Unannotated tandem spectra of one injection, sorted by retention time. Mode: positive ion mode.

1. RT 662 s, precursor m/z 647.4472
60-100%:
647.446
5-25%:
193.050,229.095,270.034,286.141,304.157,311.937,342.219,353.224,371.159,378.224,378.272,434.292,462.289,463.285,464.288,479.097,490.356,509.999,518.339,535.322,543.349,644.510,645.498
0-5%:
118.098,184.890,212.068,574.429

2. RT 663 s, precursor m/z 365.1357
60-100%:
83.088,120.079,176.117,183.184,226.216,311.235,312.336,363.327,365.139
25-60%:
176.070,226.284,324.318,349.320,350.193

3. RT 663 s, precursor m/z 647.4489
60-100%:
647.448
5-25%:
165.055,190.123,193.053,211.061,229.069,245.112,276.166,286.142,287.151,304.156,322.162,350.159,378.225,379.240,406.223,423.193,462.280,474.286,475.250,475.304,490.359,518.347,535.323,536.331,576.371,587.423,589.438

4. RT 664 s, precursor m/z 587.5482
60-100%:
587.551
5-25%:
121.066,170.195,171.966,175.032,186.125,197.157,209.060,215.166,216.928,247.201,254.236,265.140,285.156,292.212,318.783,373.888,431.277,443.315,450.886,471.142,500.736,545.493,559.449,567.362,582.890,584.905,585.383

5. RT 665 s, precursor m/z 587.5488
60-100%:
587.548
5-25%:
80.953,113.136,133.092,158.961,177.085,182.125,184.893,226.953,275.122,299.186,309.328,327.179,355.167,357.182,371.241,401.245,419.266,429.290,429.343,433.270,443.316,486.595,521.372,529.520,533.351,584.610,585.474

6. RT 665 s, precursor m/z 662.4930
60-100%:
662.499
5-25%:
90.983,135.114,175.038,196.112,234.148,249.190,277.177,278.280,295.125,323.003,324.814,337.158,337.197,338.169,385.186,438.248,450.279,467.289,510.559,550.314,550.369,551.373,593.391,597.465,603.408,659.621,660.479

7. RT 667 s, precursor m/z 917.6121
60-100%:
917.614
25-60%:
123.882,215.139,229.140,247.122,379.218,464.211,491.974,856.592,913.662,914.603,915.624
5-25%:
200.954,422.355,447.013,488.866,547.387,573.386,604.060,614.443,619.425,649.507,736.513,747.491,806.991,902.328,903.003,915.698

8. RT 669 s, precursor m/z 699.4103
60-100%:
699.405
5-25%:
117.087,186.124,197.111,203.160,214.155,227.197,232.908,252.126,287.190,291.219,307.152,311.298,312.035,328.217,341.197,364.218,385.238,388.017,468.206,475.272,480.785,487.816,502.452,586.574,589.356,600.142,697.501

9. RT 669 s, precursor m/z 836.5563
60-100%:
833.545,836.552
25-60%:
295.119,832.577,834.541
5-25%:
103.064,117.091,133.099,152.913,175.034,188.088,203.127,215.148,229.146,256.198,287.183,296.113,319.233,367.248,409.363,447.307,451.272,467.260,543.135,599.388,730.622,784.236,831.908

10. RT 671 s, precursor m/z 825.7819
60-100%:
352.250,825.780
25-60%:
161.047,255.230,283.183,292.227,295.205,306.236,326.261,334.238,335.243,353.255,718.602,770.715,821.695,822.720,823.710,823.754
5-25%:
213.051,216.969,288.241,308.238,350.237,380.255,477.418,710.693,767.462,821.762

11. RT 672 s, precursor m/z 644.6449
60-100%:
213.122
25-60%:
535.443,536.453
5-25%:
121.092,129.897,153.085,163.110,167.104,173.166,181.125,193.089,206.158,211.109,214.125,217.174,230.151,271.133,273.111,295.011,315.202,343.288,350.389,402.858,423.289,439.235,538.446,587.556,642.574

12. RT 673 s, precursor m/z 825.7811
60-100%:
334.240,823.753
25-60%:
50.040,226.998,231.151,266.177,350.237,351.234,352.256,389.303,561.293,650.607,721.387,761.674,768.696,770.730,792.683,821.766,823.718
5-25%:
126.170,270.207,283.190,370.268,394.269,440.056,753.689,763.793,778.956

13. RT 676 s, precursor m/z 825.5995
60-100%:
825.598
25-60%:
334.166,486.357
5-25%:
99.079,102.128,151.112,279.167,282.881,316.156,320.848,350.175,352.177,352.806,352.892,353.178,389.206,394.198,409.275,417.301,450.408,477.324,480.333,525.049,535.385,647.407,760.520,763.511,821.564

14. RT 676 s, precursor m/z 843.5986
60-100%:
843.605
5-25%:
87.044,182.812,186.125,200.132,216.919,269.101,303.221,313.195,329.198,341.194,356.730,378.256,389.246,479.249,510.327,539.343,557.142,601.416,635.394,712.410,723.645,732.490,733.480,783.579,783.620,829.847,831.864

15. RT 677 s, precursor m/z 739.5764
60-100%:
308.147
25-60%:
288.125,306.130,309.154,324.141,326.155,438.282,572.398,684.512,736.452
5-25%:
173.120,204.120,241.066,244.131,246.114,270.103,272.181,291.140,307.146,367.176,406.320,418.264,599.510,630.398,683.505,736.493,737.460,739.572

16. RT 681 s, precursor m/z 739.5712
60-100%:
308.148,739.561
25-60%:
262.145,306.131,575.426,576.439
5-25%:
87.041,89.059,165.017,200.120,203.124,218.150,229.139,232.132,244.133,272.125,279.132,280.157,310.164,409.262,410.055,628.437,632.408,683.491,684.514,735.445,736.478,737.486

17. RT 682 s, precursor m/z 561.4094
60-100%:
559.513
25-60%:
515.317,559.380,561.403
5-25%:
91.054,135.004,149.136,162.055,180.019,218.235,235.198,242.014,266.845,282.309,308.956,309.325,337.164,357.146,360.143,411.263,416.046,442.218,449.293,450.293,451.295,457.278,558.484,559.325

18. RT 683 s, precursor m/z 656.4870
60-100%:
656.485
25-60%:
544.360
5-25%:
90.977,107.969,121.101,130.064,158.960,167.041,189.076,225.072,233.169,264.118,275.732,291.152,299.127,312.036,355.181,355.211,380.315,389.269,414.241,432.233,477.314,478.333,545.368,546.379,547.382,620.401

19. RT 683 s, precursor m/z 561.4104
60-100%:
559.386,559.514
25-60%:
561.406
5-25%:
65.928,83.931,89.061,90.973,125.901,175.029,211.993,233.069,267.278,282.269,286.026,327.138,327.328,337.159,357.152,358.151,386.239,449.282,451.282,459.188,470.332,516.324,519.135,525.856,542.460

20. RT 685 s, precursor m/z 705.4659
60-100%:
117.089,258.166,261.180,271.093,293.187,295.848,473.271,702.443,703.397,703.527
25-60%:
95.088,186.127,203.130,244.163,260.161,264.118,309.677,316.204,322.691,349.212,416.225,445.313,460.317,511.342,523.929,538.342,546.179,583.878

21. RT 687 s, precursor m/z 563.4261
60-100%:
563.429
25-60%:
561.325
5-25%:
90.975,93.067,107.967,120.081,158.963,161.017,171.104,175.034,185.079,267.258,310.322,310.385,327.339,335.165,355.099,357.147,369.232,372.162,411.272,451.301,461.264,494.389,503.028,503.577,560.378,560.524

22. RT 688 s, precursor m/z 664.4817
60-100%:
661.465
25-60%:
225.076,662.469,664.482
5-25%:
122.037,135.079,153.091,179.069,207.067,207.144,209.078,226.077,227.092,228.951,243.085,297.208,377.189,489.323,490.323,510.561,549.338,550.337,550.393,552.358,601.438,602.446,604.455,660.499

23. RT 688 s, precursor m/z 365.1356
60-100%:
90.975,165.088
25-60%:
80.949,184.169,193.080,205.044,228.975,253.188,278.004,318.921,324.325,363.229,363.319

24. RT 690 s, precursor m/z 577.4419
60-100%:
577.442
25-60%:
575.357,575.414
5-25%:
127.076,147.080,167.112,189.163,191.148,206.152,207.176,208.878,233.150,237.061,242.293,251.164,253.180,271.196,306.174,335.099,377.019,429.403,493.510,517.425,518.422,573.842,574.426,574.886,575.514

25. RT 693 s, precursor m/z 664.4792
60-100%:
225.076,661.460,661.503,662.465
25-60%:
226.074,227.089,311.293,551.341,603.460,664.479
5-25%:
146.100,161.059,179.033,207.064,261.199,282.306,284.293,287.176,391.209,419.199,491.340,510.546,511.525,549.331,601.445,620.399,626.440,660.509

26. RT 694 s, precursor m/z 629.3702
60-100%:
629.367
5-25%:
86.095,88.054,190.898,216.924,242.846,256.886,273.188,293.132,297.101,327.803,402.035,404.330,442.477,470.316,473.348,492.419,493.377,512.245,573.556,577.677,600.488,617.279,626.922,627.543,627.561,627.578,627.640

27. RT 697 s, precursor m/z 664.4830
60-100%:
661.460,662.470,664.480
25-60%:
162.027,216.932,247.053,284.907
5-25%:
132.105,193.209,261.170,292.197,296.323,309.239,315.224,344.023,371.971,415.280,437.178,453.213,466.294,475.279,496.238,551.356,595.355,596.262,608.406,652.321,661.589

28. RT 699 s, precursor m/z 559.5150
60-100%:
559.512
5-25%:
107.964,113.963,135.006,139.077,158.965,162.045,216.915,226.960,253.177,257.042,260.030,280.165,286.984,305.242,337.165,365.200,371.162,395.212,431.353,463.191,466.495,473.274,479.017,500.369,516.304,557.423,557.488

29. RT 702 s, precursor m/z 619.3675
60-100%:
619.369
5-25%:
93.069,158.015,175.095,184.880,221.138,227.198,242.278,297.263,321.932,327.182,365.263,407.011,466.296,469.332,472.291,502.080,507.847,528.445,531.305,549.572,559.520,574.378,594.902,615.524,616.597,617.408,617.459

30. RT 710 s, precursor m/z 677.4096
60-100%:
677.407
5-25%:
117.094,133.083,163.115,164.120,280.935,304.026,309.206,312.324,336.269,338.230,363.112,394.262,422.499,451.257,474.309,476.321,499.380,531.368,547.663,563.354,607.384,631.393,674.199,674.467,675.485,675.580,675.650

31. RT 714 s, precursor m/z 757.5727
60-100%:
757.575
5-25%:
50.000,90.978,102.131,108.083,115.077,148.934,173.079,177.117,184.073,226.956,233.107,234.180,235.169,243.162,251.185,306.159,346.249,391.286,405.230,410.465,423.761,447.025,510.330,515.314,515.381,645.459,755.517

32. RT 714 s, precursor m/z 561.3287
60-100%:
559.384,561.331
25-60%:
515.317,559.525
5-25%:
128.122,140.041,150.932,158.974,169.916,176.071,177.120,184.883,193.087,229.142,232.982,252.974,258.107,259.210,282.154,282.278,301.098,319.179,357.195,517.346,558.439,558.479,559.246,559.328

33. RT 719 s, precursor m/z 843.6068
60-100%:
843.611
25-60%:
205.096,222.136,231.171,515.372
5-25%:
87.041,193.131,216.932,233.173,242.285,331.020,341.805,349.259,367.212,393.057,397.301,401.006,439.145,507.115,524.332,554.357,599.470,640.957,703.507,741.263,777.561,784.612,785.617

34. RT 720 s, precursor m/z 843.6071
60-100%:
843.611
5-25%:
87.046,176.060,176.144,186.118,203.128,206.133,213.763,215.161,229.138,242.282,242.926,287.185,365.165,394.240,439.149,568.387,579.048,583.419,608.444,661.468,707.498,716.042,762.622,781.038,784.594,839.523,840.767

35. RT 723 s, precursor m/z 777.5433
60-100%:
775.527,777.543
5-25%:
175.065,186.129,201.085,211.090,214.157,221.080,226.953,267.083,278.191,285.098,303.157,333.836,336.209,341.156,359.109,399.229,429.158,441.155,447.280,448.311,449.322,513.445,562.468,613.834,718.559,761.470

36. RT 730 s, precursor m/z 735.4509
60-100%:
735.449
5-25%:
107.971,181.162,184.982,185.111,185.174,216.916,217.927,328.916,335.121,350.922,370.914,382.298,390.300,391.257,392.250,431.911,432.130,443.310,493.381,521.390,566.186,625.530,665.435,672.138,732.829,733.069,733.535

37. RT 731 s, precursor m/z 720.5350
60-100%:
720.533
5-25%:
87.047,149.097,176.065,200.114,204.098,222.884,260.129,267.042,278.123,287.182,298.173,305.088,334.898,337.201,342.868,390.261,393.292,438.262,466.292,496.292,507.364,545.362,548.391,608.413,623.386,685.436,712.973

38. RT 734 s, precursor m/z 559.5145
60-100%:
559.513
5-25%:
107.962,130.145,134.029,156.986,162.056,199.090,211.036,218.074,269.870,316.981,349.163,356.929,416.375,426.221,427.001,435.198,451.230,457.268,484.529,489.275,494.208,497.013,533.151,540.437,556.452,557.435,557.486

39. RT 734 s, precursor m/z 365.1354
60-100%:
83.048,90.977,161.017,162.043,183.186,184.174,184.887,196.952,305.152,324.317,333.184
25-60%:
284.290,349.323,350.316,365.133

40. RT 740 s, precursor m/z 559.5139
60-100%:
559.512
25-60%:
158.965
5-25%:
133.096,176.071,180.871,183.064,216.922,218.925,279.055,283.285,299.311,306.295,311.290,357.142,371.155,382.997,400.263,454.178,465.247,471.239,497.975,515.313,534.188,543.324,548.400,556.324,557.441,557.487

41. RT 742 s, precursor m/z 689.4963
60-100%:
689.494
5-25%:
465.249,577.371,578.370,579.385,580.399,686.430,687.443
0-5%:
156.952,177.111,221.108,227.162,241.172,247.160,282.079,315.141,344.699,355.080,385.251,417.285,466.201,521.275,542.886,629.296,640.013,686.346,686.532,687.076

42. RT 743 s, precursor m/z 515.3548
60-100%:
515.360
25-60%:
469.313
5-25%:
107.961,133.087,145.069,158.968,162.050,176.066,177.060,177.119,180.062,184.889,218.923,233.036,238.008,257.269,258.268,259.131,268.296,281.048,319.795,385.208,411.264,428.264,496.071,512.510,513.407,513.517

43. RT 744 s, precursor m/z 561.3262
60-100%:
559.392,559.516,561.323
25-60%:
515.319
5-25%:
67.992,90.977,135.003,162.999,176.066,189.167,198.054,200.957,216.916,218.923,226.958,255.153,256.963,347.243,411.023,432.186,438.478,473.752,495.293,506.254,515.393,516.324,559.233,559.578

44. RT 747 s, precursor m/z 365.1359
60-100%:
90.979,162.053,175.035
25-60%:
90.966,147.116,158.961,226.949,266.910,309.128,312.331,349.316,350.313,363.161,363.237

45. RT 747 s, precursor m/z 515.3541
60-100%:
515.353
25-60%:
513.407
5-25%:
107.965,158.963,161.025,164.109,165.101,169.123,175.032,176.064,199.960,245.052,252.874,259.125,298.031,312.292,312.925,323.167,357.140,371.237,418.195,425.286,433.227,450.978,469.319,508.564,513.205,513.362

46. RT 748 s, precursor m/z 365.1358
60-100%:
162.049,252.881,363.217
25-60%:
90.975,107.058,122.114,137.175,160.035,172.018,183.188,184.890,226.216,227.752,239.015,324.318,349.316,350.313,362.278,365.133

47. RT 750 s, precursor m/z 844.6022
60-100%:
115.072,158.965,218.915,255.156,266.810,323.156,391.949,417.233,429.289,501.168,507.140,514.846,551.391,652.506,703.083,705.362,725.026,731.539,761.597,773.631,783.037,783.573,783.612,784.579,786.577,840.575,840.623,841.930

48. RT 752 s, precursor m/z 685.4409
60-100%:
223.065,226.949,239.057,241.072
25-60%:
87.045,117.090,158.964,184.068,221.045,378.095,425.255,617.737,683.435,685.439
5-25%:
120.988,149.062,179.072,195.067,197.083,205.102,227.231,274.872,377.218,428.265,449.369,485.083,577.366,614.244

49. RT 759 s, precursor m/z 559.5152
60-100%:
559.513
25-60%:
135.000
5-25%:
157.094,158.962,162.054,175.043,182.162,182.898,226.953,226.976,228.984,287.147,289.912,315.190,331.062,358.961,398.989,443.064,493.034,500.362,501.265,515.031,515.315,516.327,518.167,557.358,557.432,557.475

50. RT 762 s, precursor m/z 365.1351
60-100%:
90.979,160.032,162.051,163.009,182.928,184.175,185.886,229.884,246.012,253.150,296.160,297.019,305.163,334.333,336.280,363.331
25-60%:
111.121,158.960,184.888,210.820,226.955,262.039,300.855,363.153

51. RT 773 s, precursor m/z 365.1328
60-100%:
183.190,205.100,226.939,349.315
25-60%:
90.975,158.972,162.998,184.892,222.164,278.958,324.324,345.850,347.159

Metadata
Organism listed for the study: Homo sapiens
MS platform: maXis
Study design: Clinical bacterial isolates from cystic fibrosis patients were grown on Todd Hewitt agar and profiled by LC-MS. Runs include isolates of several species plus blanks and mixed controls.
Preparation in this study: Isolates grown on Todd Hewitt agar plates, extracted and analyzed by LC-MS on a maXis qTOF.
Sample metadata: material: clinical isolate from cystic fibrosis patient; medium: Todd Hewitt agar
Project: CF Strains Todd Hewitt Agar
